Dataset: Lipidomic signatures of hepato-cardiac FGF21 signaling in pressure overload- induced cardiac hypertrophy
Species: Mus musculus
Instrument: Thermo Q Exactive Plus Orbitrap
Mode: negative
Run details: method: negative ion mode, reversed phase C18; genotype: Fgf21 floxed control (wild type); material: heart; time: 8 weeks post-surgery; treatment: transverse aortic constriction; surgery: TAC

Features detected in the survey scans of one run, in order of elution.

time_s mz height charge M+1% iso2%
270 267.0063 5.9e4 - - -
271 258.9008 3.2e5 - - -
271 834.5305 1.3e5 1 62 -
271 371.0152 7.3e4 - - -
271 212.9101 1.3e5 - - -
272 178.8576 1.2e5 - - -
273 874.5619 1.9e5 1 58 -
273 795.5191 1.4e5 1 49 -
273 210.8479 7.4e4 - - -
274 243.9529 7.5e4 - - -
274 806.5356 6.5e4 1 46 -
275 745.5050 6.6e4 - - -
277 178.8576 9.8e4 - - -
277 973.4762 7.9e4 1 65 -
277 764.5243 6.1e4 - - -
278 856.5508 1.5e5 1 50 -
278 358.8485 6.9e4 - - -
278 722.4986 6.9e4 - - -
279 841.5360 9.5e4 - - -
279 821.5353 8.5e4 - - -
279 840.6224 7.8e4 - - -
279 212.9972 7.4e4 - - -
279 938.5239 6.3e4 - - -
280 907.5354 3.6e5 1 59 16
280 158.0810 3.5e5 - - -
280 176.9970 6.1e4 - - -
281 820.5145 6.1e4 - - -
282 772.4940 1.9e5 1 43 -
282 804.4982 1.1e5 1 41 -
282 342.8556 1.1e5 - - -
282 204.9886 8.2e4 - - -
282 160.8876 6.1e4 - - -
283 962.5232 8.8e4 - - -
283 433.0118 6.3e4 - - -
284 749.5458 1.9e5 1 32 -
284 359.8461 1.0e5 - - -
284 858.5661 9.3e4 - - -
284 778.5038 8.1e4 - - -
284 245.0037 6.7e4 - - -
285 860.5461 3.2e5 1 56 18
286 806.4984 1.8e5 1 68 -
286 511.0400 6.7e4 - - -
287 180.9883 9.8e4 - - -
288 198.9409 2.7e5 - - -
288 786.5093 1.9e5 1 55 -
288 325.1809 1.5e5 - - -
288 997.4757 1.0e5 1 63 -
288 788.5243 9.7e4 1 64 -
288 731.4880 9.6e4 - - -
288 996.4764 8.7e4 - - -
288 908.5826 2.2e5 1 59 23
289 178.8577 1.3e5 - - -
289 794.5353 7.2e4 - - -
291 798.5301 4.3e5 1 56 12
291 218.8772 1.4e5 - - -
291 513.0190 6.7e4 - - -
291 403.0216 6.6e4 - - -
292 832.5144 2.7e5 - - -
292 748.5141 1.0e5 - - -
292 401.0059 8.4e4 - - -
292 212.9972 8.0e4 - - -
292 815.5621 7.8e4 - - -
292 289.0118 7.0e4 - - -
292 319.0024 6.6e4 - - -
293 763.6044 8.4e4 - - -
294 796.5136 1.4e5 - - -
294 337.0296 9.0e4 - - -
294 453.0184 8.7e4 - - -
294 419.0330 8.5e4 - - -
294 154.9729 8.1e4 - - -
294 417.0173 7.3e4 - - -
294 812.5457 6.3e4 - - -
296 828.5192 3.9e5 1 78 26
296 891.5510 3.9e5 1 56 -
296 1024.4924 2.3e5 - - -
296 230.9311 1.1e5 - - -
296 235.9305 1.0e5 - - -
296 172.8886 9.5e4 - - -
296 234.9291 9.5e4 - - -
296 258.0075 8.5e4 - - -
296 701.5845 8.4e4 - - -
296 265.0105 8.3e4 - - -
296 483.0088 8.2e4 - - -
296 238.9319 8.0e4 - - -
296 641.0249 7.9e4 - - -
296 340.8597 7.9e4 - - -
296 569.0239 7.8e4 - - -
296 365.0044 7.8e4 - - -
296 377.0247 7.6e4 - - -
296 230.9881 7.6e4 - - -
296 545.0427 7.6e4 - - -
296 625.0498 7.5e4 - - -
296 565.0117 7.2e4 - - -
296 235.1085 7.2e4 - - -
296 665.0439 7.0e4 - - -
296 535.0219 6.5e4 - - -
296 240.9905 6.4e4 - - -
296 369.0363 6.3e4 - - -
296 525.0189 6.3e4 - - -
296 597.0188 6.0e4 - - -
296 689.0626 5.9e4 - - -
297 203.9401 4.0e5 - - -
297 206.9416 3.2e5 - - -
297 864.5323 3.1e5 1 56 22
297 746.6147 2.3e5 1 34 -
297 178.8872 2.2e5 - - -
297 763.5122 1.6e5 - - -
297 405.0175 1.3e5 - - -
297 850.5607 1.2e5 - - -
297 383.0154 1.1e5 - - -
297 214.9930 1.1e5 - - -
297 815.5219 9.5e4 - - -
297 381.0198 9.2e4 - - -
297 437.0234 8.5e4 - - -
297 559.0411 8.4e4 - - -
297 305.0231 7.9e4 - - -
297 245.0041 7.8e4 - - -
297 385.0117 7.4e4 - - -
297 515.0149 7.2e4 - - -
297 557.0253 6.9e4 - - -
297 308.9980 6.8e4 - - -
297 174.0760 6.8e4 - - -
297 219.0044 6.7e4 - - -
297 499.0407 6.6e4 - - -
297 515.0516 6.6e4 - - -
297 232.9295 6.6e4 - - -
297 399.0099 6.5e4 - - -
297 503.0157 6.4e4 - - -
297 232.9839 6.4e4 - - -
297 687.0474 6.1e4 - - -
297 589.0317 5.9e4 - - -
298 790.5034 2.0e5 1 77 -
298 942.5486 1.8e5 - - -
298 816.5262 1.0e5 - - -
298 469.0297 7.4e4 - - -
298 257.0050 6.9e4 - - -
298 174.8869 6.3e4 - - -
298 1022.4924 1.8e5 - - -
298 170.9863 1.1e5 - - -
298 1025.4933 8.0e4 - - -
298 207.0042 6.7e4 - - -
298 481.0129 6.6e4 - - -
298 527.0346 6.6e4 - - -
298 269.0020 6.6e4 - - -
298 180.9907 6.6e4 - - -
299 1023.4910 3.6e5 - - -
299 397.0310 8.8e4 - - -
299 533.0424 8.3e4 - - -
300 200.9392 2.9e5 - - -
300 909.4220 1.2e5 1 51 -
300 860.4191 9.3e4 - - -
300 943.5518 8.7e4 - - -
300 429.0368 8.4e4 - - -
300 307.0022 8.3e4 - - -
300 543.0467 7.2e4 - - -
300 423.0082 6.6e4 - - -
300 253.1193 6.4e4 - - -
300 445.0118 6.4e4 - - -
301 463.0226 6.4e4 - - -
302 212.9971 9.3e4 - - -
302 415.0215 8.1e4 - - -
302 583.0399 7.9e4 - - -
302 252.9904 6.8e4 - - -
302 205.0085 6.1e4 - - -
302 273.0168 9.4e4 - - -
302 218.1293 7.8e4 - - -
302 519.0269 6.2e4 - - -
303 200.8579 3.0e5 - - -
303 342.8556 1.0e5 - - -
303 909.5512 1.2e5 1 54 -
303 806.5355 1.0e5 1 51 -
303 209.0034 6.5e4 - - -
303 231.0046 6.3e4 - - -
307 243.9057 1.2e5 - - -
307 219.1133 1.1e5 - - -
307 216.8531 1.0e5 - - -
307 183.9162 9.2e4 - - -
307 341.8577 8.8e4 - - -
307 226.9086 8.8e4 - - -
307 816.5198 8.7e4 1 53 -
307 501.0364 7.4e4 - - -
307 359.8461 7.1e4 - - -
307 358.8484 7.0e4 - - -
307 163.9123 6.3e4 - - -
307 268.9856 6.0e4 - - -
307 247.8237 5.9e4 - - -
307 467.0339 5.9e4 - - -
307 199.8501 3.2e5 - - -
307 240.8249 2.8e5 - - -
307 245.8946 2.1e5 - - -
307 244.8970 1.9e5 - - -
307 334.8555 1.5e5 - - -
307 719.4877 1.2e5 1 46 -
307 332.8558 1.1e5 - - -
307 198.9034 9.2e4 - - -
307 200.8504 6.9e4 - - -
307 227.9065 6.7e4 - - -
307 202.8564 6.1e4 - - -
307 215.8453 5.9e4 - - -
308 248.8257 1.9e5 - - -
308 258.9008 1.5e5 - - -
308 198.8635 1.2e5 - - -
308 338.8580 1.0e5 - - -
308 228.9053 9.3e4 - - -
308 178.8576 9.2e4 - - -
309 212.9101 1.1e5 - - -
309 818.5135 8.2e4 - - -
310 283.0012 8.5e4 - - -
311 765.5771 2.0e5 1 52 -
311 878.5924 1.3e5 1 49 -
311 895.5356 1.0e5 1 71 -
311 985.4761 8.9e4 - - -
311 746.6067 8.9e4 - - -
311 166.0862 8.4e4 - - -
311 808.5145 8.4e4 - - -
311 950.5931 8.3e4 - - -
311 403.0216 8.2e4 - - -
311 332.9984 6.1e4 - - -
311 243.8240 2.9e5 - - -
311 245.8243 1.8e5 - - -
311 832.5503 1.2e5 1 54 -
311 621.0383 7.0e4 - - -
312 201.8582 2.2e5 - - -
312 924.5773 1.1e5 1 58 -
313 246.8236 4.3e5 - - -
313 244.8228 2.9e5 - - -
313 336.8563 2.2e5 - - -
313 242.8232 1.8e5 - - -
313 777.4725 1.4e5 1 60 -
313 330.8575 1.4e5 - - -
313 210.8472 1.0e5 - - -
313 207.8777 9.0e4 - - -
313 235.1449 7.1e4 - - -
313 293.1784 6.3e4 - - -
313 367.0206 6.2e4 - - -
313 445.0319 6.0e4 - - -
313 565.0492 5.9e4 - - -
314 920.4402 2.3e5 1 65 -
314 998.3955 1.1e5 - - -
314 205.8770 1.0e5 - - -
314 204.8781 7.9e4 - - -
314 161.9124 7.7e4 - - -
314 159.0551 7.7e4 - - -
314 791.5066 7.1e4 - - -
314 176.0706 6.5e4 - - -
314 563.0160 6.0e4 - - -
314 209.8798 6.0e4 - - -
315 180.8548 9.9e4 - - -
316 177.8588 4.1e5 - - -
316 178.8577 3.4e5 - - -
316 174.8598 3.3e5 - - -
316 212.8486 2.6e5 - - -
316 179.8590 2.0e5 - - -
316 206.8499 1.8e5 - - -
316 854.4957 1.6e5 1 66 -
316 214.8507 1.6e5 - - -
316 209.8490 1.5e5 - - -
316 182.8555 1.5e5 - - -
316 208.8482 9.4e4 - - -
316 300.9918 9.0e4 - - -
316 413.0257 8.5e4 - - -
316 756.4976 8.4e4 - - -
316 541.0503 8.1e4 - - -
316 581.0442 7.9e4 - - -
316 321.0180 7.5e4 - - -
316 211.8462 6.8e4 - - -
316 317.0069 6.8e4 - - -
316 201.8791 6.2e4 - - -
317 934.4400 2.8e5 - - -
317 902.4285 2.4e5 1 58 -
317 884.4396 2.0e5 1 39 -
317 764.5238 1.9e5 1 43 -
317 182.8605 1.7e5 - - -
317 176.8582 1.6e5 - - -
317 210.8479 1.5e5 - - -
317 349.0132 1.1e5 - - -
317 561.0369 9.6e4 - - -
317 179.8559 9.6e4 - - -
317 803.5552 9.4e4 - - -
317 150.8882 8.8e4 - - -
317 368.9997 8.6e4 - - -
317 319.0023 8.5e4 - - -
317 611.0342 8.2e4 - - -
317 224.9979 7.3e4 - - -
317 601.0308 6.5e4 - - -
317 703.0419 6.0e4 - - -
318 795.5186 2.1e5 1 49 -
318 808.5508 1.2e5 1 52 -
318 726.6456 1.1e5 - - -
318 211.8492 1.0e5 - - -
318 547.0213 8.8e4 - - -
318 627.0291 8.7e4 - - -
318 279.1716 8.5e4 - - -
318 551.0334 8.4e4 - - -
318 731.6222 7.7e4 - - -
318 367.0039 6.9e4 - - -
318 605.0265 6.2e4 - - -
318 427.0215 6.0e4 - - -
318 693.0378 5.9e4 - - -
319 964.5382 1.2e5 1 76 -
319 946.4546 1.1e5 1 69 -
319 315.0077 7.6e4 - - -
319 840.5318 7.5e4 - - -
319 539.0348 7.3e4 - - -
319 185.0021 6.9e4 - - -
319 841.5364 6.8e4 - - -
319 474.2863 6.5e4 - - -
319 579.0278 6.4e4 - - -
319 744.4981 1.8e5 - - -
319 529.0307 7.6e4 - - -
319 607.0597 7.4e4 - - -
319 485.0250 7.4e4 - - -
319 609.0385 6.7e4 - - -
319 216.9922 5.9e4 - - -
320 867.5509 1.1e5 - - -
320 999.4909 1.1e5 - - -
320 162.9976 8.4e4 - - -
320 399.0104 6.5e4 - - -
320 599.0346 6.1e4 - - -
321 236.9953 7.7e4 - - -
321 324.9926 6.9e4 - - -
322 351.0089 1.1e5 - - -
322 186.9978 1.0e5 - - -
322 161.8882 8.5e4 - - -
323 164.8943 3.9e5 - - -
323 839.6192 1.5e5 - - -
323 279.1637 6.7e4 - - -
323 228.9052 6.5e4 - - -
324 859.5353 3.1e5 - - -
324 686.4772 1.3e5 1 49 -
324 784.5143 1.1e5 - - -
324 469.0295 9.0e4 - - -
324 849.5495 7.4e4 - - -
324 265.0105 6.9e4 - - -
324 571.0410 6.6e4 - - -
324 377.0249 6.0e4 - - -
324 511.0399 5.9e4 - - -
325 834.5667 2.0e5 1 49 -
325 242.8232 1.7e5 - - -
325 212.9101 1.2e5 - - -
325 845.5986 1.0e5 - - -
325 273.0168 7.8e4 - - -
325 497.0246 7.7e4 - - -
325 429.0370 6.8e4 - - -
325 224.9955 6.7e4 - - -
325 245.8946 1.8e5 - - -
325 244.8970 1.6e5 - - -
325 216.8531 1.1e5 - - -
325 892.5472 1.0e5 1 67 -
325 732.5643 6.4e4 - - -
326 246.8236 3.7e5 - - -
326 845.4283 2.9e5 1 53 31
326 243.8240 2.8e5 - - -
326 199.8502 2.7e5 - - -
326 201.8581 2.4e5 - - -
326 778.5696 1.6e5 1 54 -
326 333.8566 1.5e5 - - -
326 248.8256 1.4e5 - - -
326 258.9008 1.3e5 - - -
326 337.0297 9.5e4 - - -
326 465.0181 7.6e4 - - -
326 243.9528 7.5e4 - - -
326 262.9950 7.4e4 - - -
326 264.9907 6.8e4 - - -
326 297.1465 6.5e4 - - -
326 861.4232 6.2e4 - - -
327 776.5246 1.3e5 1 54 -
327 323.0136 9.9e4 - - -
327 335.8566 9.8e4 - - -
327 332.8559 9.6e4 - - -
327 226.9942 9.5e4 - - -
327 923.3846 8.4e4 - - -
327 333.0184 7.7e4 - - -
327 156.0653 7.5e4 - - -
327 501.0364 7.0e4 - - -
327 353.0244 6.7e4 - - -
327 795.5598 6.6e4 - - -
327 202.8564 6.6e4 - - -
328 790.5397 3.3e5 1 54 -
328 291.0074 1.2e5 - - -
328 241.0102 1.1e5 - - -
328 259.0009 1.0e5 - - -
328 218.1292 8.3e4 - - -
328 762.5296 8.0e4 - - -
328 389.0059 6.9e4 - - -
328 253.1193 6.3e4 - - -
328 221.1289 1.3e5 - - -
328 746.6064 1.1e5 - - -
328 212.9973 8.8e4 - - -
328 229.0089 8.0e4 - - -
328 245.0040 7.7e4 - - -
328 815.5620 7.2e4 - - -
329 164.8942 3.3e5 - - -
329 742.6327 8.7e4 - - -
329 230.9876 8.4e4 - - -
329 495.0286 8.2e4 - - -
329 387.0272 7.8e4 - - -
329 176.9970 7.4e4 - - -
329 509.0244 6.6e4 - - -
329 625.0498 5.9e4 - - -
